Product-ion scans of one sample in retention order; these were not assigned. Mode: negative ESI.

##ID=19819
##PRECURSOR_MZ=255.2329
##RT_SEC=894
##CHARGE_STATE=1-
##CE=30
87.0083 : 1
255.2326 : 100

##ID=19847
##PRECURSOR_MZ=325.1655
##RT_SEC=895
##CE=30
325.1660 : 60
325.2388 : 100
325.2768 : 51
325.3145 : 77

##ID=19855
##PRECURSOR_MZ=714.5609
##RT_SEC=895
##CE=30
265.2173 : 50
279.2330 : 100
280.2364 : 7
452.3141 : 9
466.3311 : 4

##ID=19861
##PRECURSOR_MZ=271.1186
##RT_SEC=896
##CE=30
59.0139 : 49
62.0096 : 22
75.0387 : 22
83.9943 : 23
87.0091 : 37
115.0764 : 19
167.1077 : 21
255.7709 : 22
271.1209 : 100

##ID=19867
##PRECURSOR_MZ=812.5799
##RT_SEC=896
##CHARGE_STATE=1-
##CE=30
269.2485 : 31
281.2486 : 100
282.2524 : 5
295.2644 : 4
307.2642 : 64
403.2621 : 11
466.2982 : 5
730.5384 : 21
731.5480 : 5
812.5819 : 15

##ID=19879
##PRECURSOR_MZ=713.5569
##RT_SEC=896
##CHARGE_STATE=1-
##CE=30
265.2172 : 100
265.2529 : 4
266.2204 : 70
279.2329 : 86
280.2361 : 63
452.3143 : 6
453.3187 : 9
466.3302 : 6
467.3355 : 9

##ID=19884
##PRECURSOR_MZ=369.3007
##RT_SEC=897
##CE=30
50.9615 : 24
59.0139 : 50
99.0091 : 26
111.0248 : 29
369.2973 : 100

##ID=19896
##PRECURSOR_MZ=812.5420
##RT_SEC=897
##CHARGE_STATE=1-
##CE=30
269.2485 : 31
281.2486 : 100
282.2538 : 4
307.2640 : 42
403.2605 : 14
466.2968 : 4
730.5389 : 21

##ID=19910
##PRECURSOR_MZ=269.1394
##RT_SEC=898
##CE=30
59.0140 : 100
269.1419 : 94

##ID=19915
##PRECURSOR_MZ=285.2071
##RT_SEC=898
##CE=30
59.0138 : 100
87.0092 : 26
142.0914 : 17
285.2089 : 67

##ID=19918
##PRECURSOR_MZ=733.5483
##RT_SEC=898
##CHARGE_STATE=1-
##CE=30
116.8638 : 9
269.2489 : 30
270.2524 : 33
271.2543 : 12
281.2480 : 63
282.2524 : 100
283.2554 : 74
284.2583 : 17
733.5500 : 12

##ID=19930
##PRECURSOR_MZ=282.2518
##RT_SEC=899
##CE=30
56.6101 : 7
72.6864 : 7
75.8130 : 7
102.3235 : 7
108.2907 : 6
147.0747 : 7
228.0918 : 7
282.2522 : 100

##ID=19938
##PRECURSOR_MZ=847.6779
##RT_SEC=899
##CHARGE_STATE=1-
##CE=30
168.0431 : 45
269.2504 : 4
270.2536 : 7
281.2504 : 5
295.2652 : 14
296.2690 : 10
657.5908 : 5
736.3351 : 4
773.6127 : 9
774.6207 : 100
775.6171 : 6

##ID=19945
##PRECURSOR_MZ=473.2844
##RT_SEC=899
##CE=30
59.0137 : 26
87.0090 : 9
143.0720 : 7
473.2834 : 100

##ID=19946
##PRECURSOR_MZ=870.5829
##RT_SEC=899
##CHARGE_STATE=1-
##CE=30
277.2167 : 43
281.2489 : 100
282.2534 : 6
295.2634 : 9
305.2524 : 6
311.2967 : 15
721.6866 : 6
756.5543 : 8
788.5817 : 30
796.5875 : 11
821.0446 : 6

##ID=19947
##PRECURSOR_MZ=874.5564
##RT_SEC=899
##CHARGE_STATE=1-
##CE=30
91.9184 : 11
103.1372 : 11
114.0948 : 12
301.2175 : 100
311.2958 : 55
319.1814 : 12
426.0587 : 12
555.7454 : 12
777.6260 : 12
792.5600 : 27

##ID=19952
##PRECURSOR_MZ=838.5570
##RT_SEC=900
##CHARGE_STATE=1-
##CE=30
281.2476 : 89
295.2638 : 100
307.2657 : 67
756.5576 : 46

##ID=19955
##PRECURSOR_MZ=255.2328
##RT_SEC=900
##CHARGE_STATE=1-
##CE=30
87.0085 : 1
255.2326 : 100

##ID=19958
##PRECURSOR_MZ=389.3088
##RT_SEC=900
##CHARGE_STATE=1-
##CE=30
59.0138 : 100
87.0085 : 5
113.0614 : 6
369.2825 : 4

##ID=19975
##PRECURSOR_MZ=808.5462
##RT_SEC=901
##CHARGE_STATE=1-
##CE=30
281.2488 : 100
282.2532 : 4
444.2905 : 5
462.3013 : 7
726.5444 : 18

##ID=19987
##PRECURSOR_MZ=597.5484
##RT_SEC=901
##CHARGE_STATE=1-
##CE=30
85.5750 : 87
90.1434 : 100
231.8167 : 87
484.0499 : 89

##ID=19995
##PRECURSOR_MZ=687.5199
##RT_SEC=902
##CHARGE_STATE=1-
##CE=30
129.8757 : 61
189.1033 : 66
267.2321 : 100
276.1801 : 70

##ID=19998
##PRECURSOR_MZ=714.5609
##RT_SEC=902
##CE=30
253.2181 : 6
265.2173 : 100
266.2206 : 5
267.2341 : 7
279.2328 : 17
466.3327 : 8

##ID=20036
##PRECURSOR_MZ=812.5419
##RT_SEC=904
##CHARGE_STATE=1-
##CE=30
124.1075 : 6
213.8600 : 5
267.2342 : 22
269.2489 : 30
281.2487 : 100
281.7238 : 6
283.2654 : 10
295.2665 : 16
296.2690 : 7
307.2667 : 14
308.2685 : 14
603.6985 : 5
730.5323 : 29
731.5511 : 8

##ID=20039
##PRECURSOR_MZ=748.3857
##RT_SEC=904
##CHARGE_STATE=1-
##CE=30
269.2469 : 92
273.8855 : 100
301.2195 : 86
354.0743 : 76
384.2202 : 80

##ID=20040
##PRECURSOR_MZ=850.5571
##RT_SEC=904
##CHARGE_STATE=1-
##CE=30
168.0436 : 10
283.2278 : 4
283.2635 : 25
305.2487 : 100
306.2526 : 9
480.3089 : 5
768.5598 : 17
775.6320 : 7
776.6340 : 19

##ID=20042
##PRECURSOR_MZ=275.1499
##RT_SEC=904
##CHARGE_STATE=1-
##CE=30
59.0139 : 100
63.9512 : 41
72.9147 : 38
73.0299 : 37
87.0089 : 59
143.0715 : 73
209.0532 : 46
265.0804 : 42
275.1517 : 96

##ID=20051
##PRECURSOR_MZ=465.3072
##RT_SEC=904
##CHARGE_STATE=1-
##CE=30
59.0138 : 100
118.1244 : 17
405.2852 : 28

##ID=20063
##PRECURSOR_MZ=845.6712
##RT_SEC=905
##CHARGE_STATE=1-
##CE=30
157.0934 : 12
168.0443 : 14
171.9924 : 14
269.2484 : 72
281.2495 : 39
283.2659 : 17
295.2646 : 100
422.7841 : 12
772.5892 : 31

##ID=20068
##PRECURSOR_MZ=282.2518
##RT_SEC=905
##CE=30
83.0504 : 7
134.0436 : 8
201.0274 : 8
282.2519 : 100

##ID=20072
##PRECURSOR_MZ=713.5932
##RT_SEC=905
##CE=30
265.2192 : 100
267.2351 : 41
279.2321 : 47
655.9130 : 23
683.4622 : 24

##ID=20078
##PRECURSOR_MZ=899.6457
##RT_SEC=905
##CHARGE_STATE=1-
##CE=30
141.0169 : 100
283.2609 : 4
743.6108 : 23
744.6093 : 5

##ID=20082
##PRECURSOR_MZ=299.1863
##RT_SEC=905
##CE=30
59.0139 : 100
87.0088 : 47
113.0609 : 27
264.9002 : 27
299.1885 : 67

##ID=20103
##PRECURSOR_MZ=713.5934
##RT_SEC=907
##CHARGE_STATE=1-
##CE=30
77.0296 : 14
77.9889 : 15
81.9063 : 15
236.9763 : 15
253.2188 : 33
265.2181 : 100
267.2345 : 43
279.2341 : 53
339.2414 : 14
696.4452 : 16

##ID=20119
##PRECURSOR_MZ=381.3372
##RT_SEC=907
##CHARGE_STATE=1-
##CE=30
77.1972 : 15
88.3808 : 17
376.3348 : 18
381.3342 : 100

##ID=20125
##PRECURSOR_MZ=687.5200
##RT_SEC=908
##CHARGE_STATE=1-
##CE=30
87.0089 : 81
97.0660 : 82
99.0450 : 41
100.9337 : 100
112.9856 : 53
113.0608 : 83
129.8503 : 37
158.9753 : 81
169.0871 : 41
187.8444 : 35
239.2024 : 43
561.3514 : 36

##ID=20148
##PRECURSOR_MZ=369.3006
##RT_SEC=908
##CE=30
59.0140 : 100
61.0802 : 64
94.1962 : 58

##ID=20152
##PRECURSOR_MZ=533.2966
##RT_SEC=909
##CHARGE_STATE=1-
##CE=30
59.0140 : 100
97.0655 : 86
111.4195 : 60
141.5824 : 64
189.3500 : 58

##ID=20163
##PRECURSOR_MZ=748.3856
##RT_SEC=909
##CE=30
227.7855 : 76
282.2525 : 79
379.8455 : 100

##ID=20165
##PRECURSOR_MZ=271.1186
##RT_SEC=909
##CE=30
59.0139 : 46
62.0754 : 20
87.0090 : 23
271.1215 : 100

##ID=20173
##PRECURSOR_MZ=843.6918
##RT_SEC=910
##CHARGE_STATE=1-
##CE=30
267.2317 : 54
269.2505 : 27
279.2339 : 100
280.2378 : 77
281.2457 : 32
325.3138 : 27
522.9782 : 32

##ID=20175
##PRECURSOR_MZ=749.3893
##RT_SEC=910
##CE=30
259.2429 : 8
303.2328 : 100
446.3019 : 7
464.3140 : 17

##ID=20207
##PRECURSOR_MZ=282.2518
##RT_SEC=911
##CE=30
53.9929 : 6
69.9313 : 6
91.9490 : 6
205.8517 : 5
282.2524 : 100

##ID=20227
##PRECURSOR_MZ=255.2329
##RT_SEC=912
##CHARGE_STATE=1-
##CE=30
87.0086 : 1
255.2325 : 100

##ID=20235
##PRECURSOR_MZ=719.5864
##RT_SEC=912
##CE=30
140.0119 : 5
269.2486 : 100
270.2520 : 69
361.1323 : 9

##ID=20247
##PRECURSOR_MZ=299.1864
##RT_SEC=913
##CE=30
59.0139 : 79
63.9173 : 24
68.9574 : 28
87.0090 : 60
213.0799 : 27
216.9998 : 26
262.0949 : 28
290.2052 : 28
299.1898 : 100

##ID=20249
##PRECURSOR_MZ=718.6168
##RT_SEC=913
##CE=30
269.2486 : 100
270.2521 : 8

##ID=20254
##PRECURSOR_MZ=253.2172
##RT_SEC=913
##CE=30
209.1544 : 76
253.2178 : 100

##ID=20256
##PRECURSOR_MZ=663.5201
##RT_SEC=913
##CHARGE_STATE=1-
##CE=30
75.9054 : 99
99.0452 : 100
162.9368 : 79
323.7568 : 94
516.3005 : 73
553.9394 : 83
591.0292 : 84

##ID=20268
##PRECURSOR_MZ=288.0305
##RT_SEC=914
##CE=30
59.0138 : 100
185.9634 : 4
203.9730 : 11
227.9725 : 14

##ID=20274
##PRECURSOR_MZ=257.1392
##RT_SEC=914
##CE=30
57.0347 : 26
59.0138 : 42
87.0088 : 46
97.0665 : 23
115.8714 : 33
119.9916 : 25
153.0934 : 51
213.1507 : 30
257.1411 : 100

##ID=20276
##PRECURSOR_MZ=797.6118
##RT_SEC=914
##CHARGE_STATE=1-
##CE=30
126.0877 : 29
141.0175 : 100
230.8316 : 24
259.3043 : 24
281.2495 : 73
295.2634 : 30
309.2812 : 55
368.7179 : 28

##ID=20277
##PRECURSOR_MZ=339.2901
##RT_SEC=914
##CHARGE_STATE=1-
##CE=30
59.0139 : 10
339.2901 : 100

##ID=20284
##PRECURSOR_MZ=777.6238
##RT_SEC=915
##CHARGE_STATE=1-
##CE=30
92.1294 : 6
109.9697 : 5
121.0294 : 100
168.0433 : 6
170.1756 : 6
239.0798 : 6
381.7195 : 6
497.7886 : 6
528.3240 : 6
594.7845 : 6
777.6277 : 7

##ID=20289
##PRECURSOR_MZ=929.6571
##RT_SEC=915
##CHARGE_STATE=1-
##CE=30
141.0168 : 100
168.0433 : 8
773.6169 : 34

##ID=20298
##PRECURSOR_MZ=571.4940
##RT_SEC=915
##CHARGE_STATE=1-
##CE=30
122.3285 : 86
132.7809 : 88
157.2143 : 85
191.2387 : 100
201.0950 : 95

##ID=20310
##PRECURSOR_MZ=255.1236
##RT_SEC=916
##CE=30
61.0021 : 100

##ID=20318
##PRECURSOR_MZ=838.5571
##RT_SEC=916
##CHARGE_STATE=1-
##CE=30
196.0389 : 5
267.2346 : 5
281.2488 : 100
282.2523 : 7
295.2644 : 52
305.2486 : 6
474.3005 : 4
756.5540 : 29

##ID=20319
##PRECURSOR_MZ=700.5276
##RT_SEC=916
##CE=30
241.2164 : 10
253.2171 : 67
267.2328 : 100
311.2227 : 7
432.2925 : 7
450.2990 : 8
517.6531 : 6
700.5253 : 15

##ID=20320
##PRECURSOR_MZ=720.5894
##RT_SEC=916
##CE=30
269.2486 : 59
270.2518 : 100
361.1322 : 53
362.1321 : 37
553.7213 : 26
650.4083 : 24

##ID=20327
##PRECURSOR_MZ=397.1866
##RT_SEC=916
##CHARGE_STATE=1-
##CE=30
60.9334 : 100
92.9446 : 100
213.2087 : 99

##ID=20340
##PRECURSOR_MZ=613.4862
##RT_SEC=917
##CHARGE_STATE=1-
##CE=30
126.1199 : 76
296.2526 : 100
364.8410 : 98
514.2735 : 85

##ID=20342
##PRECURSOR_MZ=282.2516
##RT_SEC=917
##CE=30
87.0083 : 9
127.7592 : 8
134.3117 : 9
282.2524 : 100

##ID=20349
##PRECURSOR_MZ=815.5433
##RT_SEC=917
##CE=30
100.9331 : 13
116.9946 : 11
259.1844 : 10
281.2490 : 100
282.2516 : 26
307.2642 : 71
308.2692 : 52
405.2787 : 36
406.2809 : 29
552.3944 : 10

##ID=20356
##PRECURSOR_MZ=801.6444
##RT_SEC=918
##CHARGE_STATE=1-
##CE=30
241.2170 : 20
281.2486 : 100
307.2646 : 48
455.6512 : 14
519.1070 : 16
581.5417 : 14
714.4623 : 14

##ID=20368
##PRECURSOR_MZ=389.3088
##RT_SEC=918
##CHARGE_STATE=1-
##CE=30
59.0138 : 100
87.0085 : 7
157.0489 : 5
329.1604 : 5

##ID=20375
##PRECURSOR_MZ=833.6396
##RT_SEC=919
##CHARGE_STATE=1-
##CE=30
168.0430 : 38
281.2487 : 5
773.6186 : 100
774.6206 : 10

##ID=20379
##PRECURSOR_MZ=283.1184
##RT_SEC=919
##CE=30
57.0344 : 96
283.1180 : 100

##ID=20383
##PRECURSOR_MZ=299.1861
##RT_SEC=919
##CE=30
53.9893 : 29
59.0138 : 52
87.0092 : 34
137.0224 : 30
299.1894 : 100

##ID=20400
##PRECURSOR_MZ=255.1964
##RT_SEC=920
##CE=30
108.9589 : 6
255.1970 : 100

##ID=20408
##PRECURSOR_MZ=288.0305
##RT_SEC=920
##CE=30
59.0138 : 100
185.9627 : 6
203.9730 : 10
227.9729 : 12
228.9805 : 7

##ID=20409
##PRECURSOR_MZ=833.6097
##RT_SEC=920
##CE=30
101.8813 : 4
168.0430 : 46
269.2520 : 7
289.9771 : 5
462.0544 : 5
759.6036 : 6
773.6179 : 100
774.6263 : 13

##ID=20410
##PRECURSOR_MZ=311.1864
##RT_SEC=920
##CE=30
311.1827 : 55
311.2212 : 100
311.2606 : 80
311.2969 : 86
673.2617 : 46
770.4211 : 42
898.3245 : 38
2575.3164 : 43
3197.2100 : 49

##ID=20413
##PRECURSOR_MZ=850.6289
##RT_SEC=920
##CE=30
168.0430 : 44
169.0464 : 11
170.0471 : 9
773.6180 : 9
774.6256 : 10
775.6229 : 30
776.6264 : 100
777.6310 : 6

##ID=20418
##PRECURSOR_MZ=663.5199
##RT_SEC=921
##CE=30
93.1268 : 100
236.9436 : 85
237.7804 : 79
350.7065 : 80
383.4589 : 81

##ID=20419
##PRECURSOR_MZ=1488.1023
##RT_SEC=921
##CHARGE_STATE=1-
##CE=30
267.2324 : 100
268.2373 : 19
281.2488 : 57
282.2516 : 13
283.2658 : 22
295.2646 : 26
296.2645 : 10
700.5309 : 12
716.1394 : 7
730.5343 : 12
731.5373 : 7
756.5593 : 16
757.5508 : 15

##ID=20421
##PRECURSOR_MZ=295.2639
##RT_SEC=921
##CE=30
66.0115 : 18
295.2653 : 100

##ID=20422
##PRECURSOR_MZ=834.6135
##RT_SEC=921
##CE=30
168.0426 : 54
169.0445 : 12
260.8280 : 11
281.2489 : 15
301.2186 : 33
307.2691 : 14
325.3135 : 19
424.0379 : 11
736.2755 : 12
774.6213 : 100

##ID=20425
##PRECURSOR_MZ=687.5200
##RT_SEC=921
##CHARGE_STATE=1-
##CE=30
342.5211 : 88
343.5563 : 100
542.2917 : 94

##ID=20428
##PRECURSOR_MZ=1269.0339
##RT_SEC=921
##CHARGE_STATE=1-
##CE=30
150.1203 : 100
206.0902 : 88
210.2180 : 90
294.2844 : 86
302.8789 : 90
408.9046 : 85
427.6707 : 88
473.3339 : 90
489.4265 : 87
521.5111 : 99
535.3138 : 85
588.7458 : 90
783.3148 : 92
913.6288 : 87

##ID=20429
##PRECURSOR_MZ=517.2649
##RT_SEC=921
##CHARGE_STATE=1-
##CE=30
57.0346 : 36
59.0139 : 100
97.0665 : 52
113.0607 : 44
371.2099 : 35
421.2018 : 32

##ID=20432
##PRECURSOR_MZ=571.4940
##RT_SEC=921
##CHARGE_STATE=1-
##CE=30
104.1220 : 100
146.0746 : 94
178.1274 : 88
298.8620 : 90
333.8808 : 91

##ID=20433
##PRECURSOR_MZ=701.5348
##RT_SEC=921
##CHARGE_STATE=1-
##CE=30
241.2171 : 12
253.2173 : 100
254.2205 : 5
267.2330 : 41
268.2365 : 11
281.2485 : 83
282.2539 : 5
438.2973 : 6
448.3221 : 5
466.3310 : 8

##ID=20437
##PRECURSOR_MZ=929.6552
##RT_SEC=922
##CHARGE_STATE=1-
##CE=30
141.0168 : 100
168.0433 : 7
773.6177 : 30
774.6224 : 5

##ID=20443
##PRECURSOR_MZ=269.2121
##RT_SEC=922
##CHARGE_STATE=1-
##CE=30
66.0191 : 11
269.2128 : 100

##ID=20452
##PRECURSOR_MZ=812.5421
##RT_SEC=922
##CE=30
267.2326 : 100
267.2658 : 7
281.2503 : 5
283.2633 : 33
417.2756 : 7
730.5387 : 27

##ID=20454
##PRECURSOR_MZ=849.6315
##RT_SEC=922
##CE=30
168.0430 : 44
169.0466 : 7
773.6157 : 5
774.6212 : 25
775.6236 : 100
776.6270 : 6

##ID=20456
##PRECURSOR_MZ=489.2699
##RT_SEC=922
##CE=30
59.0138 : 100
99.0447 : 39
151.8873 : 30
210.1623 : 32
226.2091 : 31
226.9082 : 31
396.2657 : 33

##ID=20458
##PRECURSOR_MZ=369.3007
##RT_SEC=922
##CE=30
59.0139 : 50
71.0703 : 18
87.0087 : 23
99.0085 : 29
123.1194 : 21
213.7892 : 22
313.7891 : 20
369.3055 : 100

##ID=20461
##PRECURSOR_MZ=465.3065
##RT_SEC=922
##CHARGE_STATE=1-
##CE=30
59.0137 : 100
69.9482 : 12
258.9435 : 14
272.0224 : 14
405.2882 : 35

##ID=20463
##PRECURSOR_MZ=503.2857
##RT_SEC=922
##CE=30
57.9825 : 29
59.0139 : 100
73.0298 : 26
97.0662 : 29
169.0285 : 41
204.0650 : 27
322.0309 : 30

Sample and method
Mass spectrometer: Thermo Orbitrap ID-X Tribrid
Run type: pooled QC
Method: negative mode lipidomics, C18
Sample: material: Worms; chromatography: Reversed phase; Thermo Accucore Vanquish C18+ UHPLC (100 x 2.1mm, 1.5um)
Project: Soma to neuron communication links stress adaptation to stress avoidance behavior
